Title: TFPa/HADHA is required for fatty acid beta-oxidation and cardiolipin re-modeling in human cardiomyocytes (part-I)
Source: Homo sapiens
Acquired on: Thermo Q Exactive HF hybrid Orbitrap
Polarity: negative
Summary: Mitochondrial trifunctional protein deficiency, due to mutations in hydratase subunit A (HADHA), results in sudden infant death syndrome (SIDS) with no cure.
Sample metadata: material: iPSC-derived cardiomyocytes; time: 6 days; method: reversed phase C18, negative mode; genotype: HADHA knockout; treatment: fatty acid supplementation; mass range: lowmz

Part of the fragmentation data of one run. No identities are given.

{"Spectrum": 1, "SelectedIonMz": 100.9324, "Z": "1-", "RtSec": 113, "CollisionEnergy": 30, "peakList": [[76.023,11],[77.107,11],[100.932,999]]}

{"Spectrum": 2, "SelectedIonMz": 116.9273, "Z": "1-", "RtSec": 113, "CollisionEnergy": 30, "peakList": [[73.028,5],[90.008,9],[99.925,210],[116.927,999]]}

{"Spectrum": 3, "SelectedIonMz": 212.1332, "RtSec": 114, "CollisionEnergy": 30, "peakList": [[92.049,312],[134.027,67],[136.043,214],[141.000,298],[146.096,461],[148.112,999],[156.012,218]]}

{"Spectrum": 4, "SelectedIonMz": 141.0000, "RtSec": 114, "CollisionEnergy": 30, "peakList": [[114.009,999]]}

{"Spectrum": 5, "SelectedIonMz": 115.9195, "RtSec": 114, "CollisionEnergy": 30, "peakList": [[89.013,961],[96.087,129],[99.924,189],[115.920,999]]}

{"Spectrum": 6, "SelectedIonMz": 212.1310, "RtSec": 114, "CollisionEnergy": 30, "peakList": [[92.049,297],[134.027,50],[136.043,215],[141.001,292],[146.096,441],[148.112,999],[156.011,206]]}

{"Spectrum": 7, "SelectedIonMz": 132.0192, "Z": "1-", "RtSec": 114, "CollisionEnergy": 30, "peakList": [[77.013,932],[84.934,217],[91.029,999],[132.019,339]]}

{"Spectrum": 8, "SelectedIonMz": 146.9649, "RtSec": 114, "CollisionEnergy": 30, "peakList": [[80.056,956],[90.474,966],[104.983,999],[124.553,904]]}

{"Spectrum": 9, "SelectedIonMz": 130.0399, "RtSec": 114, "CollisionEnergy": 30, "peakList": [[89.013,586],[89.179,112],[95.021,109],[109.752,111],[130.040,999]]}

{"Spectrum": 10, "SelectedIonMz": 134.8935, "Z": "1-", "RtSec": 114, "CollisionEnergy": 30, "peakList": [[81.975,13],[134.894,999]]}

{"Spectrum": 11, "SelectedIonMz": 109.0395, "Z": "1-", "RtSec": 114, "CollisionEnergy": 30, "peakList": [[78.961,116],[82.029,260],[106.085,120],[109.040,999]]}

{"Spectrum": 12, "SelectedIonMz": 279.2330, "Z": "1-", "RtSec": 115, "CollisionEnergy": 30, "peakList": [[261.223,9],[279.233,999]]}

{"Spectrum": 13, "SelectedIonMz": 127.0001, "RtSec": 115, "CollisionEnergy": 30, "peakList": [[83.731,994],[90.036,999]]}

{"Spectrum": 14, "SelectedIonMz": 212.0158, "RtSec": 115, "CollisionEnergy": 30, "peakList": [[92.049,312],[134.027,54],[136.043,234],[141.000,284],[146.097,461],[148.112,999],[156.012,224]]}

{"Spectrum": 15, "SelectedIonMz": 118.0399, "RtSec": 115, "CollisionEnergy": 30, "peakList": [[91.029,587],[100.925,199],[118.040,999]]}

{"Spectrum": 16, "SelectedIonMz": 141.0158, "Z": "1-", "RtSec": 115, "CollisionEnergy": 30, "peakList": [[71.052,203],[91.516,224],[108.638,214],[141.019,999]]}

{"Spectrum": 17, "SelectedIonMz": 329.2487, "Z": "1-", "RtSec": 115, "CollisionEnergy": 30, "peakList": [[141.016,41],[188.938,9],[204.970,18],[220.212,9],[231.212,16],[246.898,16],[246.980,35],[285.259,94],[314.168,8],[329.248,999]]}

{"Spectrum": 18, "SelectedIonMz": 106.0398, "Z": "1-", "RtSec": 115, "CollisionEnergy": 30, "peakList": [[86.001,33],[93.889,25],[94.007,28],[106.040,999]]}

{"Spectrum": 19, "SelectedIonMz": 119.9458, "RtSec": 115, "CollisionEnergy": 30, "peakList": [[72.867,999],[82.979,962],[94.280,885]]}

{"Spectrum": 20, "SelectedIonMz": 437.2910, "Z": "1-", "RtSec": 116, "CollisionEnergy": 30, "peakList": [[100.965,675],[102.090,658],[113.057,693],[252.804,795],[264.735,744],[350.894,684],[416.365,999]]}

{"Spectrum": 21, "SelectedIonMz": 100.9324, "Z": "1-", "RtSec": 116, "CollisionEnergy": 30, "peakList": [[71.562,12],[100.932,999]]}

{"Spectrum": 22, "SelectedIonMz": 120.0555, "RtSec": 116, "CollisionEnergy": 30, "peakList": [[119.923,54],[120.009,49],[120.019,86],[120.055,999]]}

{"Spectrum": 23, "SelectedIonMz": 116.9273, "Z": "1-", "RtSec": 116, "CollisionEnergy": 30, "peakList": [[90.008,21],[99.925,238],[116.927,999]]}

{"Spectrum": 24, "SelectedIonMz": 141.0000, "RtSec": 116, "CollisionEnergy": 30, "peakList": [[91.102,999],[111.007,862],[114.009,935]]}

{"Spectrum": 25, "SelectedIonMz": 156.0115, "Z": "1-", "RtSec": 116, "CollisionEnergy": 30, "peakList": [[78.972,18],[79.980,12],[92.049,393],[129.045,18],[156.012,999]]}

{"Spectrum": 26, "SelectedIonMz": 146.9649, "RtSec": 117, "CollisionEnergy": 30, "peakList": [[87.740,903],[93.157,919],[98.788,999],[139.669,960]]}

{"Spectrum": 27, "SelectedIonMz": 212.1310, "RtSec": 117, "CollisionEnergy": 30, "peakList": [[92.049,293],[136.043,203],[141.001,294],[146.097,444],[148.112,999],[156.012,193]]}

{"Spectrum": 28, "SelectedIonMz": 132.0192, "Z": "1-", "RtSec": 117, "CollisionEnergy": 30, "peakList": [[77.013,999],[91.029,793]]}

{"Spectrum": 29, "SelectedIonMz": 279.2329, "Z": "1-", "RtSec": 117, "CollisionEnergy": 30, "peakList": [[177.902,6],[218.749,9],[279.233,999]]}

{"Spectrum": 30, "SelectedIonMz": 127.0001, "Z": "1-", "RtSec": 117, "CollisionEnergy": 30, "peakList": [[83.999,794],[94.999,890],[113.875,999]]}

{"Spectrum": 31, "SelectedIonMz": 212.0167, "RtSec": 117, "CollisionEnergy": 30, "peakList": [[92.049,270],[136.043,201],[141.000,296],[146.097,448],[148.112,999],[156.011,186]]}

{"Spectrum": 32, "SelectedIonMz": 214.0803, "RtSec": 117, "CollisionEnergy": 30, "peakList": [[92.049,285],[136.022,48],[138.038,213],[142.996,275],[146.097,480],[148.112,999],[150.120,116],[158.007,188]]}

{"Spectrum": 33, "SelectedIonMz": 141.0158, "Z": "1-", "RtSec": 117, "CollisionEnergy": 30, "peakList": [[89.860,233],[114.009,211],[141.019,999]]}

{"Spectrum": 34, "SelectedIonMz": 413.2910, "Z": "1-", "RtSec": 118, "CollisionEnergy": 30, "peakList": [[118.136,637],[220.217,999],[306.193,687],[337.691,755]]}

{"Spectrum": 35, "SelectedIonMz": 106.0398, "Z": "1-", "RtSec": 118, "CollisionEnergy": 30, "peakList": [[79.029,23],[106.040,999]]}

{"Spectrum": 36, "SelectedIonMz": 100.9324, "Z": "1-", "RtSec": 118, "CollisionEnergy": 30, "peakList": [[93.905,15],[100.932,999]]}

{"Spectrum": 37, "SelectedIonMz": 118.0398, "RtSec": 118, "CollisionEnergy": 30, "peakList": [[91.029,424],[100.924,357],[118.040,999]]}

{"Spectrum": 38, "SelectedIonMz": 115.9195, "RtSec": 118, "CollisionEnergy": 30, "peakList": [[89.013,999],[99.925,129],[115.920,876]]}

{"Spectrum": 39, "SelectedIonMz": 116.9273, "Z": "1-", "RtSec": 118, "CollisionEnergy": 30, "peakList": [[90.008,29],[99.925,216],[116.927,999]]}

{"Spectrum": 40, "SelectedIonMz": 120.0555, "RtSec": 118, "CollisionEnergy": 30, "peakList": [[75.673,58],[109.222,59],[120.055,999]]}

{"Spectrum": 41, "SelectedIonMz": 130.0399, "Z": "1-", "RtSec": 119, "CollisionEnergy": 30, "peakList": [[84.150,108],[89.013,394],[93.891,99],[100.713,96],[130.040,999]]}

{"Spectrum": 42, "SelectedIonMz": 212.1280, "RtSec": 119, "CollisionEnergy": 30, "peakList": [[92.049,290],[136.043,231],[141.000,315],[146.097,416],[148.112,999],[156.011,203]]}

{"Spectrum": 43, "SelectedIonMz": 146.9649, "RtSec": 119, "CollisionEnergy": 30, "peakList": [[74.812,812],[98.344,999],[135.630,909],[141.840,940]]}

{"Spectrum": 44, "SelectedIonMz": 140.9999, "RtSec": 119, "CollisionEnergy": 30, "peakList": [[79.285,999],[82.131,986],[110.852,970]]}

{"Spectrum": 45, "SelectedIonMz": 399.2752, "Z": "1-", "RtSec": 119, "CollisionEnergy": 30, "peakList": [[79.051,698],[134.050,668],[150.903,800],[366.729,782],[370.145,999]]}

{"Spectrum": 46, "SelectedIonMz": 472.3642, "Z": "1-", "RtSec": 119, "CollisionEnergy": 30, "peakList": [[177.916,72],[178.006,64],[283.265,999],[392.094,68]]}

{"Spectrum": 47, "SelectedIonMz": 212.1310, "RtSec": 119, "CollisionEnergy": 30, "peakList": [[92.049,316],[136.043,224],[141.001,323],[146.096,481],[148.112,999],[156.011,209]]}

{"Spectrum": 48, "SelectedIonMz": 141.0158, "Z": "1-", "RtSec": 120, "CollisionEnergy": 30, "peakList": [[82.343,520],[110.438,497],[141.019,999]]}

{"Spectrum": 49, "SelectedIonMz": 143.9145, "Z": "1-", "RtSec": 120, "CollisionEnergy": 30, "peakList": [[89.013,64],[99.925,999],[143.915,80]]}

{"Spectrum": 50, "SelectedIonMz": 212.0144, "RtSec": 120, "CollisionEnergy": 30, "peakList": [[92.049,297],[134.027,66],[136.043,244],[141.000,311],[146.097,503],[148.112,999],[156.012,199]]}

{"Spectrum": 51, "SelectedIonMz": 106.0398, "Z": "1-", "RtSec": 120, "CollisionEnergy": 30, "peakList": [[79.028,24],[79.795,23],[85.322,27],[102.236,23],[106.040,999]]}
